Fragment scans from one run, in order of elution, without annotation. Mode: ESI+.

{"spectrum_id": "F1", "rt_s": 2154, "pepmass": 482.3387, "mz": [95.0836,109.1022,123.1181,137.1284,247.2295,285.2755,310.3079,339.2867,341.3033,342.3062], "abundance": [78,55,52,55,52,116,99,75,1000,254]}

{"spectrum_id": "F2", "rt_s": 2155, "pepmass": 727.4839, "mz": [164.0087,184.0735,279.2666,337.2767,338.2812,339.2887,363.2890,364.2596,586.5151,666.4818], "abundance": [276,598,357,884,331,261,1000,336,256,543]}

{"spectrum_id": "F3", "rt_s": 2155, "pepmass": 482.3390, "mz": [95.0859,111.1180,123.1166,137.1308,285.2769,303.2969,310.3113,341.3046,342.3096,343.3044], "abundance": [56,129,100,66,135,99,109,1000,167,57]}

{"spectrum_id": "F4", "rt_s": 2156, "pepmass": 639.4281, "mz": [104.1066,177.1130,184.0784,226.9514,253.1162,358.3474,365.1348,433.2517,636.4304,637.4359], "abundance": [641,582,477,1000,343,373,433,358,657,477]}

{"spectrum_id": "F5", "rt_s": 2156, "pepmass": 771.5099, "mz": [120.9684,146.9828,164.0060,177.1088,184.0732,185.0772,226.9524,294.9345,362.9234,430.9104], "abundance": [45,84,89,48,1000,76,190,60,98,55]}

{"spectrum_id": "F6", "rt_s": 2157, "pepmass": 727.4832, "mz": [184.0716,337.2728,338.2749,339.2870,363.2857,364.2566,364.2911,526.2857,585.5153,666.4811], "abundance": [720,1000,332,379,834,180,275,218,223,289]}

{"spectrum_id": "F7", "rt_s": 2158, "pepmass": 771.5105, "mz": [133.0871,146.9815,164.0087,184.0727,185.0753,226.9501,294.9340,362.9279,430.9149,709.5064], "abundance": [44,134,44,1000,68,322,53,135,143,46]}

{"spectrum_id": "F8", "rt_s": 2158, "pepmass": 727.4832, "mz": [184.0732,226.9524,337.2712,338.2763,363.2895,364.2961,390.2754,542.4858,585.5195,666.4830], "abundance": [607,277,1000,340,769,435,241,466,251,398]}

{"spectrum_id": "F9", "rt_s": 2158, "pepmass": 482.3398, "mz": [95.0864,109.1017,123.1150,267.2670,285.2788,303.2865,310.3117,341.3040,342.3073,343.3094], "abundance": [58,96,98,69,180,49,128,1000,333,84]}

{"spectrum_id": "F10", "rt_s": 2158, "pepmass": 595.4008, "mz": [104.1059,125.0000,185.9954,226.9498,227.2012,484.7969,526.2877,527.2866,593.4704,593.6085], "abundance": [808,177,185,269,292,200,1000,223,262,185]}

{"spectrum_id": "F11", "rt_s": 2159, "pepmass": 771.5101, "mz": [164.0087,184.0733,185.0730,226.9523,291.2361,294.9406,354.2794,362.9277,430.9135,768.5565], "abundance": [163,1000,139,213,66,46,49,140,171,72]}

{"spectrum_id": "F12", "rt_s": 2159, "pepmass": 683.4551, "mz": [122.9252,184.0737,247.2047,292.2302,341.2958,487.2776,489.2987,546.3472,547.3619,556.3808], "abundance": [667,667,1000,697,697,1000,788,939,909,848]}

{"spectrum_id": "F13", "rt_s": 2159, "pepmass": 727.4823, "mz": [146.9809,184.0750,226.9507,337.2705,339.2855,363.2890,364.2898,390.2736,542.4837,585.5225], "abundance": [364,1000,272,890,451,804,306,254,306,468]}

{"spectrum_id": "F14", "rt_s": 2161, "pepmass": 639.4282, "mz": [105.1148,153.0068,158.9641,174.9342,226.9489,256.0758,365.1342,391.3107,581.3879,636.4392], "abundance": [534,511,733,534,1000,556,800,711,689,800]}

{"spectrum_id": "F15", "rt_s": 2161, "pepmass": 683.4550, "mz": [133.0905,163.1109,184.0744,226.9512,307.2708,395.2647,487.2709,523.0374,546.3455,680.6292], "abundance": [442,423,1000,500,442,404,615,481,673,538]}

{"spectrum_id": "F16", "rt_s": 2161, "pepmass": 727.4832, "mz": [164.0078,184.0730,226.9520,337.2739,338.2686,363.2873,364.2702,542.4902,666.4805,725.5436], "abundance": [324,509,272,1000,189,855,241,224,324,364]}

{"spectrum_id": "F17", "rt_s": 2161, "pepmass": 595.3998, "mz": [104.1080,111.1153,120.9865,158.9598,184.0707,242.1110,259.1711,524.2840,526.2952,527.2891], "abundance": [1000,212,242,354,273,242,212,273,788,535]}

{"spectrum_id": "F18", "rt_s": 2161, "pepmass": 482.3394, "mz": [109.1022,111.1188,267.2724,283.2563,285.2780,286.2851,310.3091,339.2869,341.3037,342.3035], "abundance": [196,68,62,70,155,101,112,138,1000,229]}

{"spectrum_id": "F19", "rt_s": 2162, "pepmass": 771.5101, "mz": [124.9996,146.9828,164.0078,177.1110,184.0732,226.9495,292.2391,362.9267,430.9148,768.5577], "abundance": [50,58,85,62,1000,274,57,147,83,57]}

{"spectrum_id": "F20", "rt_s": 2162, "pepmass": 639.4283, "mz": [104.1052,110.0700,133.0879,165.0591,184.0694,226.9479,327.2297,365.2259,581.3937,636.4389], "abundance": [854,458,437,437,750,708,458,458,896,1000]}

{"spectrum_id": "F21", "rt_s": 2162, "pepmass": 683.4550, "mz": [146.9808,158.9608,184.0739,291.2216,411.0939,411.1291,487.2833,488.2851,546.3553,614.4510], "abundance": [522,522,565,522,1000,362,551,449,682,348]}

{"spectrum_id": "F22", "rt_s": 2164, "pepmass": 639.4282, "mz": [95.0772,104.1106,184.0761,191.1057,209.1259,226.9515,280.3262,301.1426,576.4849,581.3925], "abundance": [460,760,1000,460,460,980,620,500,480,900]}

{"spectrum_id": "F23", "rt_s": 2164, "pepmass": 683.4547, "mz": [105.0700,184.0757,222.1334,254.9573,271.9875,283.2865,291.1504,412.0924,487.2776,546.3546], "abundance": [369,1000,385,385,400,385,369,385,631,739]}

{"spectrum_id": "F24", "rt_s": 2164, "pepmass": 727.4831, "mz": [184.0736,263.2402,337.2737,338.2743,363.2881,364.2948,542.4860,585.5251,666.4858,667.4840], "abundance": [705,197,1000,221,910,205,272,217,319,213]}

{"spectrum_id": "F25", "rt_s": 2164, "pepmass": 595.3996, "mz": [104.1066,165.0898,184.0739,230.1093,520.4128,533.3088,554.3691,592.3994,592.4782,593.4794], "abundance": [1000,283,293,222,232,242,253,333,313,333]}

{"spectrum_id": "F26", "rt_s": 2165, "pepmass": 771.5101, "mz": [133.0832,146.9803,164.0069,184.0724,226.9517,294.9390,362.9263,430.9113,709.4929,768.5518], "abundance": [74,125,130,1000,246,71,203,105,78,80]}

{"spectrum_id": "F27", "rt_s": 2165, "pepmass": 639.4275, "mz": [104.1075,207.1128,226.9504,235.1366,242.1543,266.1825,365.1402,391.2984,581.3990,619.3853], "abundance": [456,316,683,316,329,316,291,279,1000,304]}

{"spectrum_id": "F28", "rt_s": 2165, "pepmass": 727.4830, "mz": [146.9854,184.0738,305.2845,337.2725,363.2883,364.2829,542.4945,585.5184,666.4866,725.5571], "abundance": [339,785,247,1000,893,333,258,360,253,269]}

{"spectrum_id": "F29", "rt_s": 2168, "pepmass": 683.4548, "mz": [133.0892,184.0697,226.9471,236.1437,265.9651,280.1630,411.0909,412.0956,412.2221,427.3501], "abundance": [478,739,652,478,522,457,1000,565,522,478]}

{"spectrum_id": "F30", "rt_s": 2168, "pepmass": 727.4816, "mz": [164.0096,184.0723,337.2738,338.2733,363.2924,364.2545,364.2881,543.4849,666.4801,725.5591], "abundance": [285,922,748,268,1000,285,408,380,291,480]}

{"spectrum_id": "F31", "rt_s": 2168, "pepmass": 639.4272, "mz": [97.0628,104.1096,158.9605,226.9516,227.9553,305.2493,365.1330,371.2805,574.9105,581.3987], "abundance": [700,625,600,1000,650,775,750,625,725,800]}

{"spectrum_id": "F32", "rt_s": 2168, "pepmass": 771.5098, "mz": [146.9795,158.9606,184.0730,185.0739,226.9514,294.9420,362.9229,430.9110,585.4837,709.5112], "abundance": [69,34,1000,66,133,79,112,105,36,63]}

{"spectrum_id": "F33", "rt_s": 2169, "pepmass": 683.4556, "mz": [127.1511,133.0828,134.0851,177.1098,208.1408,211.1749,291.2308,325.2617,419.1778,615.4478], "abundance": [550,550,650,525,600,575,1000,550,650,899]}

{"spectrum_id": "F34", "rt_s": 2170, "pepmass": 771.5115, "mz": [146.9811,164.0094,184.0735,185.0748,226.9495,294.9378,362.9270,430.9141,710.5304,769.6069], "abundance": [89,86,1000,73,237,40,151,57,38,53]}

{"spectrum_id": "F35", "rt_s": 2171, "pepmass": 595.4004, "mz": [104.1075,131.0750,133.0856,158.9623,168.1126,185.0772,226.9491,317.2159,592.4199,593.4686], "abundance": [1000,198,256,298,240,198,223,223,537,248]}

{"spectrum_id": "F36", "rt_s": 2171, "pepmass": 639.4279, "mz": [104.1061,133.1062,177.1102,184.0696,282.2800,341.3544,357.3450,358.3511,581.3842,582.3994], "abundance": [735,882,706,706,853,706,853,1000,824,911]}

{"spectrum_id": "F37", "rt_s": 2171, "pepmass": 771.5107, "mz": [125.0065,146.9814,158.9641,164.0087,184.0725,185.0756,213.8646,226.9507,362.9250,430.9157], "abundance": [68,124,111,73,1000,63,48,383,182,114]}

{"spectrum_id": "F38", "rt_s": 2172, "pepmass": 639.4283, "mz": [104.1123,147.0796,158.9631,165.0872,226.9482,282.2718,365.1343,419.1780,581.3869,583.0814], "abundance": [394,379,622,364,622,364,439,394,1000,394]}

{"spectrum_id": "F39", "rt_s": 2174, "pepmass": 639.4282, "mz": [104.1066,146.9856,171.0122,226.9538,329.3226,365.2640,367.2273,581.3970,582.4097,623.1318], "abundance": [228,163,220,1000,171,187,220,228,179,179]}

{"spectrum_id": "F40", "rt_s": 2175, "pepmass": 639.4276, "mz": [98.0860,104.1084,109.0337,177.1156,226.9542,227.9550,282.2849,581.3979,582.4048,636.4279], "abundance": [387,629,387,387,1000,613,387,693,403,403]}

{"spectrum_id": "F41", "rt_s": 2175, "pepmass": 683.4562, "mz": [133.0870,177.1092,219.1713,226.9463,248.2109,279.1657,293.2370,311.2997,312.3027,388.8567], "abundance": [471,1000,451,569,804,490,667,490,471,451]}

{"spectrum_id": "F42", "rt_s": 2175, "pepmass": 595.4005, "mz": [104.1078,141.0593,176.9860,211.1260,231.1146,309.1696,322.2285,520.7712,592.4019,593.4095], "abundance": [338,540,311,311,365,311,324,324,1000,486]}

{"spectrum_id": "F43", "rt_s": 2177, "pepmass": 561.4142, "mz": [117.0952,150.0651,158.9584,193.0896,226.9487,273.8991,291.7410,298.7370,359.1684,558.3831], "abundance": [628,600,571,771,1000,571,600,600,628,686]}

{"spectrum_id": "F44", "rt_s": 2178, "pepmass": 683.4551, "mz": [146.9769,156.0863,158.9633,177.1050,184.0683,209.1173,280.1597,426.3398,487.2716,614.4473], "abundance": [1000,676,676,618,647,764,705,618,647,705]}

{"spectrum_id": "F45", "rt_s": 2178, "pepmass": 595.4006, "mz": [124.9981,134.0898,158.9628,184.0698,226.9509,247.2015,249.1088,292.2339,592.4114,593.4692], "abundance": [403,306,417,1000,333,347,361,361,486,361]}

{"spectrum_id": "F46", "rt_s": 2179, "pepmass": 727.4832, "mz": [184.0726,291.2433,337.2725,339.2871,363.2901,390.2777,542.4865,543.4943,666.4883,725.5560], "abundance": [1000,224,921,259,592,360,368,276,355,228]}

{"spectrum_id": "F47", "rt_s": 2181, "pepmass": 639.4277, "mz": [104.1057,158.9676,184.0684,221.1388,226.9520,293.2472,301.1363,502.8215,581.3996,582.4171], "abundance": [1000,546,379,743,712,409,924,424,667,439]}

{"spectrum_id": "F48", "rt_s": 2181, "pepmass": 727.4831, "mz": [184.0720,226.9501,337.2721,338.2765,363.2872,364.2828,390.2763,542.4897,666.4907,725.5541], "abundance": [1000,397,974,418,704,439,291,270,725,418]}

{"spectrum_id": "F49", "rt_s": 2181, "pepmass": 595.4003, "mz": [97.1079,104.1063,184.0710,281.1490,282.2768,319.2341,442.4036,526.2919,554.3683,592.4659], "abundance": [458,1000,695,390,695,475,407,509,424,526]}

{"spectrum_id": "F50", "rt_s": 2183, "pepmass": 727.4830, "mz": [121.1018,184.0738,226.9503,279.2665,337.2729,338.2746,363.2906,364.2872,666.4833,667.4875], "abundance": [173,291,220,180,590,245,1000,180,230,212]}

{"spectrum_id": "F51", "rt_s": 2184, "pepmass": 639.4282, "mz": [184.0698,212.1381,226.9523,284.2610,302.1450,335.3460,365.1354,367.0938,581.3819,581.4095], "abundance": [463,373,1000,388,448,343,627,403,686,433]}

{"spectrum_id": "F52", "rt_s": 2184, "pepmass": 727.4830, "mz": [109.1012,158.9658,184.0704,226.9512,337.2758,338.2798,339.2870,363.2903,666.4907,667.4810], "abundance": [249,276,762,337,646,365,652,1000,276,254]}

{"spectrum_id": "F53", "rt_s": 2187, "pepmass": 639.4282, "mz": [104.1061,153.0140,226.9509,242.9281,291.2339,301.1392,302.1458,365.1376,581.3934,582.4005], "abundance": [525,475,1000,541,508,738,525,606,902,689]}

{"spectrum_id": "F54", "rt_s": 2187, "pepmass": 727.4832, "mz": [184.0739,337.2725,339.2921,363.2881,364.2588,364.3005,365.3015,438.3062,526.2862,666.4796], "abundance": [632,502,299,1000,190,273,203,216,260,329]}

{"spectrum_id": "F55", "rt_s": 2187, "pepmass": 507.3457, "mz": [120.9655,195.0002,200.0986,341.3069,367.3205,381.1751,443.2548,461.2634,462.2702,505.3558], "abundance": [149,285,153,442,185,157,173,1000,426,145]}

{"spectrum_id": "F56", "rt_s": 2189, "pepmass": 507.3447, "mz": [176.9914,195.0052,341.3028,342.3080,367.3152,368.3268,444.2542,461.2627,462.2687,504.3495], "abundance": [153,236,521,227,157,149,281,1000,376,202]}

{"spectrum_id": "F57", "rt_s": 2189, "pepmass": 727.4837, "mz": [184.0732,226.9494,337.2718,338.2743,339.2854,363.2896,364.2904,542.4908,585.5169,667.4896], "abundance": [668,269,938,365,202,1000,601,327,293,240]}

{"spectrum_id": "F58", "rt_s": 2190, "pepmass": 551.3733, "mz": [112.0456,159.0610,184.0758,199.0944,244.1227,271.2850,463.2190,489.2740,548.3834,549.3870], "abundance": [419,387,661,371,403,403,565,435,1000,645]}

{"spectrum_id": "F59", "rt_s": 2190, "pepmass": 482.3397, "mz": [155.0109,173.0204,216.0631,310.3082,311.3101,339.2874,340.2982,341.3042,342.3062,343.3024], "abundance": [104,76,66,255,61,95,69,1000,177,78]}

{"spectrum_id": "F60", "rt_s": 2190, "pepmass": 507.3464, "mz": [176.9931,341.3060,342.3094,367.3213,368.3269,381.2939,443.2539,461.2622,462.2696,463.2667], "abundance": [135,459,330,267,145,139,238,1000,228,195]}

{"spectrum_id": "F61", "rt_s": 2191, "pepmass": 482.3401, "mz": [121.1013,155.0124,173.0188,198.0542,310.3092,311.3156,339.2888,341.3056,342.3069,343.3122], "abundance": [44,47,77,92,254,85,126,1000,186,73]}

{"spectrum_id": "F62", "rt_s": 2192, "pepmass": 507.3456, "mz": [176.9934,195.0029,341.3051,342.3080,367.3220,443.2539,461.2617,462.2658,463.2641,504.3519], "abundance": [141,362,443,282,192,222,1000,512,132,144]}

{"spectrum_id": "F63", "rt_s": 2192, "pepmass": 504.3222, "mz": [120.9667,195.0020,341.3058,342.3094,367.3220,381.2956,443.2473,461.2636,462.2654,463.2656], "abundance": [210,148,500,151,67,117,153,1000,275,85]}

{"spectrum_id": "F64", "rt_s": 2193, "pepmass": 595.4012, "mz": [104.1073,158.9604,226.9523,301.1419,317.1220,319.2299,465.2397,466.2381,526.2880,527.2918], "abundance": [740,506,617,531,531,543,531,556,1000,790]}

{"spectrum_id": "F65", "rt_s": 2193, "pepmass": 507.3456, "mz": [120.9655,195.0016,341.3037,342.3097,367.3159,443.2552,461.2639,462.2663,504.3496,505.3629], "abundance": [172,224,548,204,152,268,1000,382,163,137]}

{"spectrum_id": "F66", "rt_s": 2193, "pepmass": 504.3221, "mz": [120.9662,145.9973,176.9925,195.0011,341.3038,342.3087,363.2833,443.2514,461.2635,462.2674], "abundance": [100,130,121,222,466,163,67,210,1000,310]}

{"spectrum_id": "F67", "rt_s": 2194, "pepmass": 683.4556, "mz": [119.0914,184.0744,226.9493,283.2695,293.2421,336.2567,380.3451,487.2735,514.4518,546.3512], "abundance": [490,510,714,734,653,755,530,551,571,1000]}

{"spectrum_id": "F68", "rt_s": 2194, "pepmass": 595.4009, "mz": [104.1057,133.0826,134.0897,167.9801,226.9501,276.1045,319.2240,465.2344,526.2892,527.2869], "abundance": [353,300,173,247,273,160,213,360,1000,193]}

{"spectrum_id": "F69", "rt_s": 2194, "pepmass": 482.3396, "mz": [98.9831,123.1188,155.0108,216.0626,267.2673,310.3135,339.2832,341.3043,342.3094,343.3072], "abundance": [58,53,57,80,53,252,88,1000,274,65]}

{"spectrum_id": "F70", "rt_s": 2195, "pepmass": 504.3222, "mz": [120.9655,145.9974,164.0087,195.0013,341.3055,342.3080,443.2546,444.2550,461.2626,462.2696], "abundance": [127,104,63,141,325,73,131,94,1000,242]}

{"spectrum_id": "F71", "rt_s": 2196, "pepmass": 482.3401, "mz": [137.1318,155.0107,198.0487,216.0672,310.3116,311.3204,339.2916,341.3047,342.3072,343.3132], "abundance": [37,49,34,30,151,43,52,1000,149,35]}

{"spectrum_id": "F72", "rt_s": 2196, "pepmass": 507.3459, "mz": [120.9693,146.0013,195.0040,341.3070,342.3078,443.2536,461.2616,462.2657,463.2750,504.3628], "abundance": [86,77,188,261,270,193,1000,322,97,244]}

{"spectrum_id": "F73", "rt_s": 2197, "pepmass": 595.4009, "mz": [104.1071,167.9804,226.9512,465.2350,466.2387,526.2861,527.2862,528.2861,593.3871,593.4727], "abundance": [279,312,257,262,153,1000,284,164,148,148]}

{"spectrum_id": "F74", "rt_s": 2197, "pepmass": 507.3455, "mz": [120.9668,164.0094,195.0039,341.3040,342.3084,381.2904,443.2492,461.2644,462.2665,504.3576], "abundance": [181,176,364,380,134,143,241,1000,449,176]}

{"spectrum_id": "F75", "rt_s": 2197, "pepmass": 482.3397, "mz": [124.0148,155.0099,180.0379,198.0508,267.2638,310.3112,311.3112,341.3044,342.3060,343.3145], "abundance": [59,93,49,72,49,170,75,1000,265,61]}

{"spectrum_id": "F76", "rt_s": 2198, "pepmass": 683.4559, "mz": [104.1055,184.0746,226.9461,248.2090,317.2442,465.2496,544.5653,546.3630,547.3550,555.3745], "abundance": [762,698,809,397,413,460,492,1000,698,397]}

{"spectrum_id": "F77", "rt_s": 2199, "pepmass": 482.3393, "mz": [124.0186,155.0134,173.0191,216.0617,310.3090,339.2869,341.3052,342.3066,343.3085,480.5523], "abundance": [44,98,44,54,161,48,1000,247,53,46]}

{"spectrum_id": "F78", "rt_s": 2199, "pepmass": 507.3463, "mz": [120.9663,164.0054,195.0027,341.3059,342.3064,367.3184,443.2552,461.2643,462.2657,504.3661], "abundance": [240,120,180,325,155,116,127,1000,323,193]}

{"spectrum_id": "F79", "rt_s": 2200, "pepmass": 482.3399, "mz": [109.1006,142.0283,155.0091,198.0528,310.3087,311.3160,341.3045,342.3078,343.3066,480.5500], "abundance": [79,46,134,43,213,48,1000,340,84,37]}

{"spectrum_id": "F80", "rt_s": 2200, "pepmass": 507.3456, "mz": [120.9646,145.9962,195.0002,341.3047,342.3094,443.2518,461.2630,462.2657,463.2672,504.3569], "abundance": [141,131,277,390,205,139,1000,430,179,226]}

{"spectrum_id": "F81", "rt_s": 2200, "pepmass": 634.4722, "mz": [133.0858,165.0918,177.1124,184.0749,191.1065,209.1163,226.9520,247.2062,291.2310,292.2356], "abundance": [1000,413,437,154,177,174,512,342,907,229]}

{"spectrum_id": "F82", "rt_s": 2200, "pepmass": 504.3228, "mz": [120.9667,133.0830,145.9976,195.0015,341.3044,342.3067,381.2964,443.2558,461.2640,462.2672], "abundance": [144,93,49,166,345,109,56,125,1000,257]}

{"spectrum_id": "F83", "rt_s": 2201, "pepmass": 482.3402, "mz": [95.0869,98.9832,155.0107,310.3101,341.3047,342.3075,343.3087,480.5488], "abundance": [31,37,62,166,1000,192,60,44]}

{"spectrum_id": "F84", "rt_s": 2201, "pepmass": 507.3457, "mz": [120.9663,195.0008,341.3070,342.3091,381.2980,443.2514,461.2641,462.2661,463.2699,505.3585], "abundance": [132,190,385,178,109,265,1000,303,186,126]}

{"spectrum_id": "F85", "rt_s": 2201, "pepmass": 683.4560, "mz": [104.1062,118.0890,133.0842,184.0740,237.1345,315.1371,355.2415,487.2845,526.3114,546.3528], "abundance": [273,299,403,455,299,299,299,1000,299,663]}

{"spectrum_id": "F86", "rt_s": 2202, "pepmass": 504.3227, "mz": [120.9654,145.9970,164.0077,195.0037,341.3043,342.3081,381.3001,443.2531,461.2635,462.2666], "abundance": [188,64,72,156,334,117,66,149,1000,289]}

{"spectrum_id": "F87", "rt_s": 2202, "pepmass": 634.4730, "mz": [121.0648,127.1506,131.0694,133.0863,165.0915,177.1115,178.1165,226.9513,247.2060,291.2306], "abundance": [112,118,164,1000,159,468,193,428,527,647]}

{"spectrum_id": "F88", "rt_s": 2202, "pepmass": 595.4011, "mz": [104.1088,167.9799,292.2335,465.2339,466.2368,483.2397,526.2855,527.2893,528.2832,593.3666], "abundance": [173,202,214,659,295,191,1000,474,214,197]}

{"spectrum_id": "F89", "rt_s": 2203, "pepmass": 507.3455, "mz": [120.9658,145.9972,195.0017,341.3039,342.3085,367.3218,443.2570,461.2625,462.2667,463.2712], "abundance": [199,157,294,539,275,208,194,1000,823,208]}

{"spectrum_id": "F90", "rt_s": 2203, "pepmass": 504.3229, "mz": [120.9673,145.9975,195.0023,341.3052,342.3074,381.2940,443.2533,461.2633,462.2663,463.2727], "abundance": [169,69,199,374,103,92,139,1000,235,59]}

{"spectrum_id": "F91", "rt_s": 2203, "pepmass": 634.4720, "mz": [133.0863,147.0816,165.0908,177.1118,209.1156,226.9504,247.2057,291.2327,292.2341,335.2549], "abundance": [886,282,365,614,232,583,581,1000,230,244]}

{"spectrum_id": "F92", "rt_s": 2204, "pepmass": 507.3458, "mz": [120.9660,195.0026,341.3054,342.3067,381.3000,443.2510,444.2605,461.2638,462.2677,463.2690], "abundance": [154,306,345,121,82,163,145,1000,382,156]}

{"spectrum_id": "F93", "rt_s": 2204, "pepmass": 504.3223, "mz": [120.9669,145.9999,176.9926,195.0020,341.3044,342.3074,381.2980,443.2549,461.2643,462.2677], "abundance": [95,61,62,188,489,73,73,115,1000,236]}

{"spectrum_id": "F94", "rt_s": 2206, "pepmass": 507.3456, "mz": [120.9657,195.0018,341.3048,342.3063,367.3191,443.2551,444.2534,461.2644,462.2656,463.2648], "abundance": [193,250,355,192,130,134,105,1000,514,196]}

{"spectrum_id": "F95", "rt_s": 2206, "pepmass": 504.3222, "mz": [120.9663,164.0071,195.0021,341.3040,342.3069,381.2975,443.2524,444.2573,461.2639,462.2666], "abundance": [96,58,176,477,136,66,161,51,1000,236]}

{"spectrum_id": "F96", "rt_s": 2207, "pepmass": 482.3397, "mz": [95.0862,155.0100,173.0204,198.0533,216.0615,310.3106,311.3134,341.3041,342.3087,343.3081], "abundance": [53,135,55,43,66,196,44,1000,233,44]}

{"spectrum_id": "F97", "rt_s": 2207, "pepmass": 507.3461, "mz": [120.9658,145.9985,195.0032,341.3058,342.3048,367.3233,443.2490,461.2626,462.2674,463.2729], "abundance": [156,76,282,330,124,96,122,1000,588,116]}

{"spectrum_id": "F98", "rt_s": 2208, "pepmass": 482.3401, "mz": [98.9831,137.1319,155.0114,310.3098,311.3128,341.3047,342.3092,343.3097], "abundance": [34,30,36,140,55,1000,259,33]}

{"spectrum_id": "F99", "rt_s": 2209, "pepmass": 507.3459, "mz": [120.9659,195.0018,200.0981,341.3039,342.3073,367.3202,443.2505,461.2619,462.2655,463.2687], "abundance": [307,281,131,399,231,222,232,1000,602,130]}

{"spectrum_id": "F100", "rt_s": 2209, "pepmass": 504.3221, "mz": [120.9670,164.0091,176.9923,195.0028,341.3048,342.3083,381.2974,443.2543,461.2637,462.2661], "abundance": [109,50,49,137,302,98,78,152,1000,252]}

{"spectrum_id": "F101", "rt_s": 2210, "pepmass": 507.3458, "mz": [120.9660,195.0031,341.3056,342.3127,367.3219,368.3215,443.2511,461.2639,462.2658,463.2698], "abundance": [289,234,366,150,181,100,153,1000,442,109]}

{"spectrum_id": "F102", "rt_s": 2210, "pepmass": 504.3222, "mz": [120.9656,145.9991,195.0031,341.3055,342.3079,367.3266,381.2982,443.2526,461.2647,462.2678], "abundance": [170,61,208,409,64,51,89,153,1000,212]}

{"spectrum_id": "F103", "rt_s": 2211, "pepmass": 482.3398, "mz": [98.9823,124.0142,155.0098,173.0185,310.3116,311.3121,341.3053,342.3080,343.3157,480.5467], "abundance": [41,46,104,51,199,54,1000,154,55,46]}

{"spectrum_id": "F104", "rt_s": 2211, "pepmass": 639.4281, "mz": [104.1075,146.9792,184.0735,255.2298,281.2488,283.2628,309.2793,365.1363,398.2472,581.3967], "abundance": [961,647,745,529,608,980,823,529,568,1000]}

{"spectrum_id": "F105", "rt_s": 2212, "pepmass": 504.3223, "mz": [120.9664,145.9973,195.0025,341.3029,342.3125,367.3216,443.2502,461.2645,462.2662,463.2668], "abundance": [163,70,302,508,108,73,136,1000,286,88]}

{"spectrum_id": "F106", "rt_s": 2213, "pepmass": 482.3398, "mz": [123.1159,155.0096,267.2682,310.3098,311.3094,339.2872,341.3042,342.3106,343.3155,480.5554], "abundance": [63,48,67,251,85,52,1000,237,75,75]}

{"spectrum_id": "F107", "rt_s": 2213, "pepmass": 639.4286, "mz": [138.0601,146.9797,184.0742,226.9541,255.2336,283.2598,309.2805,487.2827,530.9973,581.3854], "abundance": [452,767,493,767,713,562,1000,356,356,370]}

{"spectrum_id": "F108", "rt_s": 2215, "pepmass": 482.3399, "mz": [124.0150,216.0651,247.2088,310.3080,311.3094,339.2869,340.2885,341.3041,342.3086,480.5527], "abundance": [77,63,73,303,96,113,71,1000,282,223]}

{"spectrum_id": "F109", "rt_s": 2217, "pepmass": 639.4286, "mz": [104.1052,184.0740,226.9520,255.2343,296.2918,309.2782,365.1270,513.3009,514.2897,581.3912], "abundance": [1000,709,581,430,326,419,395,337,291,605]}

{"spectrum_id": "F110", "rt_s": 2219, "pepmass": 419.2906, "mz": [105.0374,112.0487,142.0606,155.0672,199.0935,292.1418,293.1357,333.1656,416.3114,417.3057], "abundance": [144,189,339,261,194,161,1000,194,189,294]}

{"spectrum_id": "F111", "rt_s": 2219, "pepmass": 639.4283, "mz": [104.1070,129.0751,146.9784,187.0841,226.9500,227.9566,245.1510,281.2412,375.2574,581.3919], "abundance": [808,346,449,295,1000,321,359,385,410,910]}

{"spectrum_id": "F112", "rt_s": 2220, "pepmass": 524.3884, "mz": [104.1075,167.9792,184.0736,185.0786,258.1084,341.3062,342.3051,506.3615,522.5994], "abundance": [292,34,1000,127,74,31,37,61,88]}

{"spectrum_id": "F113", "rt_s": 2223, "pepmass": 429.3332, "mz": [146.9808,158.9638,176.1380,226.9442,261.1292,262.1360,324.3309,344.6795,363.1923,369.0926], "abundance": [101,1000,96,178,303,96,106,111,154,101]}

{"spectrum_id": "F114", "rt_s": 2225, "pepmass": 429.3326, "mz": [131.0886,158.9636,181.1199,184.0724,219.1270,226.9471,261.1313,262.1356,324.3321,427.2596], "abundance": [113,1000,119,143,119,321,286,113,208,149]}

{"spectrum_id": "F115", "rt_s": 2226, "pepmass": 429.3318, "mz": [135.0515,147.9827,158.9628,225.0137,226.9510,229.0687,244.1164,311.2914,335.1821,364.2765], "abundance": [154,154,1000,154,517,189,154,154,168,154]}

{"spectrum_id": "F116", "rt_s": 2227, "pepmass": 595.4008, "mz": [104.1076,110.1095,150.0236,184.0703,192.1127,226.9519,227.9488,255.2333,592.4667,592.7510], "abundance": [917,479,438,750,500,604,500,625,1000,542]}

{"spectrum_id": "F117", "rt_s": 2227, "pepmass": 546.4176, "mz": [121.0653,133.0858,134.0892,165.0901,177.1129,247.2053,248.2104,291.2329,292.2363,403.2357], "abundance": [384,1000,223,790,418,695,226,821,236,280]}

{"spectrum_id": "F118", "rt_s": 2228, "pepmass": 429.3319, "mz": [90.9737,99.0650,158.9631,226.9493,261.1277,305.1415,311.2909,324.3227,326.2412,364.2818], "abundance": [246,167,1000,312,159,167,152,159,145,196]}

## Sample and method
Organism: Homo sapiens
Mass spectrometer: maXis
Study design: Sputum samples from people with cystic fibrosis are compared with samples from non-CF (healthy) individuals by LC-MS/MS on a maXis instrument. The design supports a comparison of disease groups.
Clinical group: cystic fibrosis
Material: sputum
Method: maXis instrument, HPLC
Dataset: CF sputum HPLC CF v non-CF maxis
